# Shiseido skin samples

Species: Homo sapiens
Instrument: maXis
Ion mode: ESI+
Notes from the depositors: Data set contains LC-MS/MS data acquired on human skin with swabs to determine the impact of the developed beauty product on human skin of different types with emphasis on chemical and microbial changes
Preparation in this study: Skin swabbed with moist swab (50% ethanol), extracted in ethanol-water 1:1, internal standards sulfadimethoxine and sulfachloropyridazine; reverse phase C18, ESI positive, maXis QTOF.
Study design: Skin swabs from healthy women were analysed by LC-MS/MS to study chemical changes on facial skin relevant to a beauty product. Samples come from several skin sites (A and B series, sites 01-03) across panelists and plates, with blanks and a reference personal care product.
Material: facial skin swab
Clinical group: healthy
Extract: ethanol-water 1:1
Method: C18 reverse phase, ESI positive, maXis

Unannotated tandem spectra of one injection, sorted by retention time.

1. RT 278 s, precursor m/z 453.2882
89.060: 20
101.059: 6
103.075: 100
104.088: 6
117.092: 25
128.076: 7
133.088: 37
147.102: 31
148.102: 7
161.122: 6
166.128: 6
175.094: 8
176.142: 7
177.112: 26
180.121: 9
191.129: 14
202.123: 11
207.063: 8
209.128: 11
235.155: 19
250.867: 6
316.151: 6
355.263: 6
358.357: 9
365.225: 7
388.238: 7
450.729: 9
451.240: 14

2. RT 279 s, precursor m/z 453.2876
87.079: 16
89.058: 25
99.079: 11
103.077: 100
117.088: 73
121.102: 12
131.109: 33
133.085: 31
147.100: 53
161.121: 41
165.099: 16
173.118: 21
177.114: 28
191.129: 24
221.140: 14
225.049: 12
238.152: 14
253.165: 18
255.176: 12
257.111: 12
260.160: 15
266.997: 13
271.964: 12
333.211: 15
341.220: 11
355.233: 15
403.044: 14
413.266: 15
425.240: 12
428.852: 14
431.298: 13
450.283: 12
451.225: 25
451.302: 15
451.343: 11

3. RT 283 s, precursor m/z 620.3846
89.061: 19
103.076: 98
104.080: 23
117.092: 100
133.087: 37
143.089: 11
147.102: 62
154.115: 10
161.117: 23
162.130: 10
175.095: 11
177.114: 29
178.115: 24
187.116: 12
191.125: 18
195.115: 18
205.142: 10
217.125: 10
246.153: 11
247.114: 10
267.182: 14
289.161: 12
325.723: 10
341.225: 18
361.177: 10
362.829: 9
419.225: 10
429.335: 10
437.835: 10
451.257: 9
477.972: 11
558.015: 10
567.329: 14
618.343: 27

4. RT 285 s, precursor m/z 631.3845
87.043: 4
103.076: 24
117.091: 21
125.115: 5
131.065: 4
133.088: 13
147.104: 23
161.093: 4
161.115: 18
175.098: 4
175.134: 7
177.113: 8
184.121: 5
190.119: 4
207.052: 4
274.177: 4
309.179: 4
320.063: 4
352.251: 5
360.034: 4
374.230: 7
380.232: 4
396.228: 4
442.321: 4
447.185: 4
458.526: 5
539.515: 4
552.446: 5
583.425: 4
586.339: 5
627.862: 5
628.391: 4
628.902: 24
629.357: 9
629.399: 11
631.376: 100

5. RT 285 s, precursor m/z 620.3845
89.060: 46
103.076: 44
117.091: 100
131.103: 40
133.085: 32
147.103: 32
161.118: 37
193.141: 32
209.079: 26
212.968: 28
221.150: 33
226.145: 35
227.140: 27
231.145: 34
233.133: 29
236.105: 30
249.183: 28
251.138: 28
268.158: 33
279.178: 31
341.212: 33
354.735: 31
365.156: 26
374.232: 65
375.234: 27
380.242: 25
392.301: 30
401.247: 25
455.995: 37
487.268: 27
515.693: 28
526.472: 33
539.998: 43
562.668: 26
617.373: 55
620.382: 38

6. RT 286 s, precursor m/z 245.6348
152.950: 22
180.965: 42
194.961: 31
198.852: 61
204.004: 80
215.020: 22
222.760: 44
223.016: 28
226.115: 38
228.029: 29
231.103: 59
232.125: 34
234.130: 86
234.819: 23
235.105: 46
235.150: 39
238.285: 69
240.022: 100
241.030: 30
242.125: 57
243.132: 48
243.309: 15

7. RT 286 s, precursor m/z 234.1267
157.099: 32
205.109: 34
214.115: 31
216.054: 26
217.064: 7
222.007: 57
224.026: 5
226.122: 48
232.128: 57
234.124: 100

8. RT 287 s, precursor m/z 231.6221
173.046: 58
195.603: 26
209.952: 100

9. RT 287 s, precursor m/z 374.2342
125.094: 15
133.098: 16
165.125: 19
175.078: 28
179.026: 20
184.125: 22
203.058: 16
217.091: 21
251.055: 19
255.155: 12
272.912: 4
275.104: 17
277.019: 14
293.207: 10
313.126: 17
321.240: 18
336.864: 22
339.153: 9
353.183: 19
374.229: 100

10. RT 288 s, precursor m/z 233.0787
95.086: 9
111.080: 3
151.075: 8
161.060: 4
175.067: 9
190.144: 10
193.088: 9
194.054: 8
201.941: 7
207.134: 12
215.133: 10
217.157: 5
225.036: 7
227.955: 8
233.078: 100

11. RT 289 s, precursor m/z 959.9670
235.135: 11
245.065: 18
259.170: 15
283.092: 14
286.082: 12
326.117: 13
350.784: 16
393.227: 12
395.074: 11
399.105: 26
411.142: 12
415.103: 12
449.213: 13
459.208: 19
484.892: 19
533.349: 13
545.297: 13
551.284: 11
552.297: 15
555.310: 11
556.574: 15
573.987: 13
590.183: 12
601.373: 14
626.369: 20
641.428: 12
670.654: 23
675.171: 17
706.964: 11
812.466: 14
840.830: 10
859.171: 16
924.640: 10
952.637: 11
957.991: 12
959.963: 100

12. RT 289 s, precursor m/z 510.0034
133.085: 32
177.131: 12
183.097: 15
212.057: 13
221.044: 17
221.123: 12
226.013: 15
227.121: 16
236.962: 19
239.144: 24
246.919: 12
250.946: 14
305.161: 14
333.136: 12
342.921: 21
343.921: 14
354.362: 18
369.835: 13
374.321: 18
375.246: 15
378.017: 17
397.822: 14
403.073: 13
446.371: 18
454.821: 14
461.271: 14
480.487: 12
498.490: 64
498.994: 39
504.861: 17
507.287: 18
507.497: 100
507.830: 15
507.990: 34
508.031: 19
508.281: 26

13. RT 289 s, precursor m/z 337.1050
125.093: 4
151.097: 18
185.131: 11
210.060: 12
215.044: 14
235.091: 12
237.141: 21
239.091: 12
275.087: 12
300.916: 3
300.984: 4
309.912: 20
317.218: 14
317.294: 9
318.116: 18
318.295: 7
325.215: 13
326.156: 16
326.933: 10
329.200: 15
330.382: 12
335.223: 62
335.297: 48
337.104: 100

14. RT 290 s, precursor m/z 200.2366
182.963: 5
200.237: 100

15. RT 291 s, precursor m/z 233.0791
173.929: 8
208.123: 3
231.102: 10
233.079: 100

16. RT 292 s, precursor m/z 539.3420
89.061: 31
103.075: 100
104.078: 11
117.092: 85
118.093: 16
129.090: 11
131.074: 17
131.108: 12
133.088: 35
144.095: 10
147.102: 93
161.115: 15
162.121: 17
177.112: 43
191.126: 17
202.124: 10
205.141: 10
217.116: 10
219.124: 12
221.136: 33
224.146: 10
235.156: 10
236.156: 10
249.170: 10
275.166: 15
281.195: 10
296.709: 10
375.207: 10
476.298: 14
498.487: 18
507.502: 15
519.961: 10
536.315: 11
537.287: 24
537.352: 11
537.797: 11

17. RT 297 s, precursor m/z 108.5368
79.017: 39
89.507: 75
90.529: 26
97.508: 26
98.513: 100

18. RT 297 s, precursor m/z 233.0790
174.905: 17
183.174: 21
194.911: 16
196.053: 21
233.079: 100

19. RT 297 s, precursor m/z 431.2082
95.086: 14
111.049: 23
133.067: 100
135.064: 13
151.079: 19
175.094: 13
207.105: 15
208.141: 12
212.988: 15
221.040: 17
226.206: 14
227.057: 14
241.194: 13
255.152: 18
263.072: 12
272.153: 18
279.124: 19
297.134: 67
298.146: 14
299.143: 16
302.849: 15
309.155: 20
334.165: 18
345.145: 16
350.152: 31
359.229: 12
362.839: 19
362.932: 21
369.170: 14
370.224: 18
375.228: 13
388.214: 23
409.008: 12
419.880: 12
424.225: 19
429.278: 22

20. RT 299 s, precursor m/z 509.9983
125.101: 14
133.086: 40
134.086: 14
143.103: 16
157.100: 15
168.093: 17
178.093: 12
187.117: 23
229.921: 15
236.949: 12
255.971: 14
271.085: 16
287.183: 13
301.893: 23
302.985: 20
314.934: 14
316.913: 19
323.174: 14
337.097: 19
339.945: 20
341.941: 14
376.817: 14
396.295: 17
412.277: 15
438.276: 13
454.052: 15
473.955: 15
489.966: 14
490.507: 20
498.489: 100
506.807: 25
507.305: 26
507.492: 92
507.987: 21
508.020: 26
508.481: 22

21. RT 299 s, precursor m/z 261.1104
135.081: 17
156.986: 8
167.073: 13
195.134: 10
203.107: 14
230.086: 19
241.110: 12
261.108: 100

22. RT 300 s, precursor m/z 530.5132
105.055: 22
120.077: 14
133.095: 13
139.072: 17
151.108: 13
175.148: 15
177.095: 16
186.103: 23
201.009: 16
201.124: 13
230.237: 15
243.110: 12
256.966: 14
265.180: 17
277.091: 13
279.159: 12
323.221: 14
332.851: 16
370.851: 15
421.262: 16
435.812: 17
435.831: 16
453.304: 14
472.061: 20
493.236: 15
498.497: 16
506.618: 15
507.496: 100
508.003: 32
508.493: 14
510.013: 15
516.505: 21
519.014: 20
519.510: 24
521.731: 22
527.287: 25

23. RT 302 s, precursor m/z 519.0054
89.063: 11
103.042: 12
103.076: 55
117.090: 13
118.084: 10
129.093: 21
133.087: 25
147.102: 30
177.110: 21
180.099: 11
217.149: 10
228.147: 12
232.922: 13
235.155: 15
236.158: 13
273.947: 10
274.891: 12
279.177: 9
291.159: 13
295.844: 13
321.931: 16
339.986: 11
340.918: 9
397.215: 10
417.839: 13
434.241: 11
442.485: 10
453.945: 11
460.020: 10
498.489: 36
498.999: 11
503.213: 12
507.495: 100
507.996: 12
517.284: 13
517.320: 15

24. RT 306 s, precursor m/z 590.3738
89.061: 25
103.074: 100
109.079: 7
117.091: 60
131.109: 12
147.102: 62
148.104: 10
153.100: 6
161.119: 24
162.117: 6
175.129: 17
177.112: 28
178.118: 7
191.128: 29
193.163: 6
209.123: 8
219.161: 9
225.164: 6
227.128: 12
231.057: 7
251.188: 7
253.152: 8
279.176: 7
283.188: 7
311.207: 7
327.215: 8
333.192: 7
341.220: 14
369.946: 6
437.294: 7
461.276: 8
545.647: 7
567.045: 6
572.362: 7
587.343: 7
588.332: 16

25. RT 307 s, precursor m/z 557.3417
89.061: 6
103.076: 12
117.092: 7
131.107: 5
133.084: 4
146.091: 4
147.100: 5
161.113: 7
177.114: 9
191.128: 5
213.137: 3
223.141: 4
246.144: 4
253.232: 3
254.160: 4
265.970: 3
285.165: 4
298.196: 3
315.183: 4
333.204: 3
373.994: 3
419.848: 3
463.234: 3
475.284: 3
519.318: 7
554.336: 4
554.832: 8
554.861: 8
555.313: 4
555.364: 18
555.660: 12
557.338: 100

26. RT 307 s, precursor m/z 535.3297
89.059: 5
103.075: 12
117.092: 16
122.111: 5
131.108: 6
133.088: 9
147.102: 10
161.054: 4
162.123: 5
175.142: 4
187.129: 5
209.138: 4
211.117: 5
233.075: 4
235.175: 3
243.146: 4
249.142: 4
274.175: 4
277.136: 4
278.096: 3
297.184: 6
325.231: 5
421.326: 4
430.339: 3
454.005: 3
458.809: 5
501.678: 5
509.292: 4
532.338: 4
532.807: 4
532.845: 7
533.219: 6
533.274: 7
533.324: 16
533.816: 3
535.325: 100

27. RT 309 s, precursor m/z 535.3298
103.075: 12
117.093: 8
118.094: 8
131.107: 19
133.084: 10
147.108: 8
191.127: 8
199.141: 8
229.123: 11
239.129: 8
245.154: 12
269.174: 9
275.203: 8
291.238: 10
293.148: 12
328.674: 8
377.230: 9
381.225: 8
385.158: 8
387.836: 8
391.712: 8
394.981: 8
457.244: 9
461.151: 9
461.382: 9
489.010: 8
492.291: 8
503.195: 8
526.995: 12
530.193: 8
532.317: 44
532.852: 8
533.261: 12
533.322: 11
533.534: 10
535.323: 100

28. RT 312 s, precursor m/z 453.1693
89.057: 6
111.011: 9
117.094: 7
127.076: 7
133.083: 14
144.109: 14
173.105: 8
191.128: 13
195.096: 21
205.143: 11
219.035: 6
221.135: 11
235.081: 10
237.181: 8
241.109: 7
247.080: 11
259.038: 10
259.149: 10
263.077: 8
264.119: 10
281.090: 7
293.200: 6
313.860: 6
352.881: 13
365.104: 8
365.247: 7
366.201: 9
367.194: 11
377.157: 11
389.219: 7
412.217: 7
414.068: 15
422.254: 7
439.492: 10
453.167: 100

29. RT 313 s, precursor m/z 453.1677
85.063: 10
89.058: 15
95.047: 12
101.058: 10
103.074: 23
117.100: 12
133.086: 11
147.099: 18
169.093: 11
175.132: 10
177.111: 16
179.135: 12
202.119: 12
203.060: 18
217.074: 11
224.119: 9
225.109: 10
231.072: 9
239.079: 10
243.127: 11
275.114: 10
279.104: 12
285.164: 10
290.214: 10
296.139: 10
305.120: 11
309.129: 9
311.122: 11
315.114: 11
319.150: 9
352.142: 15
401.725: 10
412.853: 11
422.218: 11
451.271: 9
453.167: 100

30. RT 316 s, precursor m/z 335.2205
151.115: 4
201.017: 1
209.190: 3
221.078: 3
225.094: 5
245.873: 5
250.869: 5
268.980: 2
272.875: 5
275.155: 4
288.134: 2
292.037: 2
293.128: 3
301.217: 3
307.111: 3
307.139: 4
310.888: 2
323.654: 3
331.208: 4
335.219: 100

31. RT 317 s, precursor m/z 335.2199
176.897: 27
215.175: 17
221.111: 24
243.113: 14
252.973: 13
253.983: 20
259.077: 11
263.080: 11
273.209: 12
310.010: 4
315.276: 11
317.169: 21
317.205: 13
317.299: 15
319.164: 13
319.189: 19
332.161: 7
333.205: 14
335.224: 100

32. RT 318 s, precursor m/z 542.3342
87.081: 2
89.061: 5
103.076: 19
104.077: 3
117.091: 15
131.105: 2
133.089: 3
143.110: 2
147.100: 5
159.097: 2
161.120: 4
165.098: 2
173.097: 2
177.113: 3
191.132: 4
194.118: 5
197.112: 2
237.082: 2
266.158: 2
343.204: 2
366.260: 2
496.010: 2
498.490: 3
507.496: 3
531.511: 3
539.324: 10
539.853: 7
540.359: 5
542.337: 100

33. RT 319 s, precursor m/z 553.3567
89.062: 27
103.076: 100
117.090: 70
131.109: 21
133.088: 32
147.103: 77
148.113: 9
150.096: 9
161.115: 11
165.108: 11
171.115: 10
173.115: 12
175.134: 14
177.114: 13
191.128: 21
202.122: 9
205.141: 12
216.127: 10
217.130: 11
221.135: 16
231.141: 24
261.167: 9
297.088: 9
311.225: 10
312.205: 11
321.177: 9
365.796: 10
395.261: 10
399.265: 10
435.259: 15
488.710: 9
537.324: 12
544.733: 11
550.353: 9
551.308: 15
551.820: 15

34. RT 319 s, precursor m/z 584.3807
87.045: 22
103.076: 55
117.092: 51
131.107: 16
133.087: 56
143.104: 24
147.101: 36
161.118: 57
175.130: 11
191.127: 25
199.093: 25
205.145: 14
213.118: 14
223.094: 11
223.143: 13
267.180: 26
276.074: 12
283.169: 11
285.162: 19
291.176: 11
329.190: 11
331.181: 12
347.201: 11
364.215: 11
383.807: 11
393.738: 12
469.310: 11
475.299: 11
504.406: 11
521.290: 13
549.320: 14
550.942: 11
581.903: 20
584.382: 100

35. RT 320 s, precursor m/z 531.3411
89.064: 22
103.074: 100
117.091: 49
117.130: 17
125.088: 14
127.110: 17
131.071: 14
131.109: 35
133.083: 32
147.103: 22
178.146: 14
191.122: 38
203.162: 14
205.141: 26
206.146: 15
235.156: 15
247.149: 15
263.184: 28
283.177: 13
311.202: 15
369.225: 17
379.946: 13
418.257: 14
422.206: 15
447.256: 20
448.364: 14
477.265: 17
480.241: 14
498.499: 36
507.494: 36
511.333: 20
528.305: 25
529.244: 13
529.312: 18
529.342: 16
531.337: 28

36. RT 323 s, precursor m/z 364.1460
85.103: 69
99.002: 42
127.076: 35
136.921: 21
154.929: 5
172.946: 20
192.876: 16
196.972: 21
197.991: 22
208.963: 32
210.091: 28
210.888: 15
214.982: 57
230.932: 15
264.929: 21
272.837: 13
305.102: 13
313.857: 31
323.131: 45
325.114: 24
341.128: 100
341.293: 9
342.135: 16
344.190: 17
344.886: 26
345.125: 35
345.155: 24
359.150: 62

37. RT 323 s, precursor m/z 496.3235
87.081: 35
101.059: 16
103.076: 100
117.092: 26
131.108: 17
133.085: 100
147.099: 30
149.098: 15
158.093: 14
173.112: 15
177.109: 15
179.063: 15
182.126: 18
193.149: 17
219.135: 14
222.137: 15
230.092: 20
231.144: 15
251.217: 17
297.191: 22
311.119: 17
313.170: 19
337.107: 22
338.101: 23
349.191: 17
353.226: 15
418.976: 14
452.024: 15
475.280: 15
483.211: 16

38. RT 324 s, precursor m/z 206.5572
105.034: 100
106.036: 15
107.039: 6
160.993: 19
179.004: 7
180.008: 5
184.012: 4
185.007: 4
195.049: 15
197.011: 28
204.051: 11
205.024: 5

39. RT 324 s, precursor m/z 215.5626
105.033: 100
179.000: 15
195.048: 19
197.009: 12
198.048: 4

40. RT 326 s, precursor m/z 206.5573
105.033: 100
106.036: 15
160.990: 25
162.023: 6
169.096: 13
176.988: 7
178.999: 45
191.047: 11
195.049: 45
197.012: 33
197.043: 17
198.017: 22
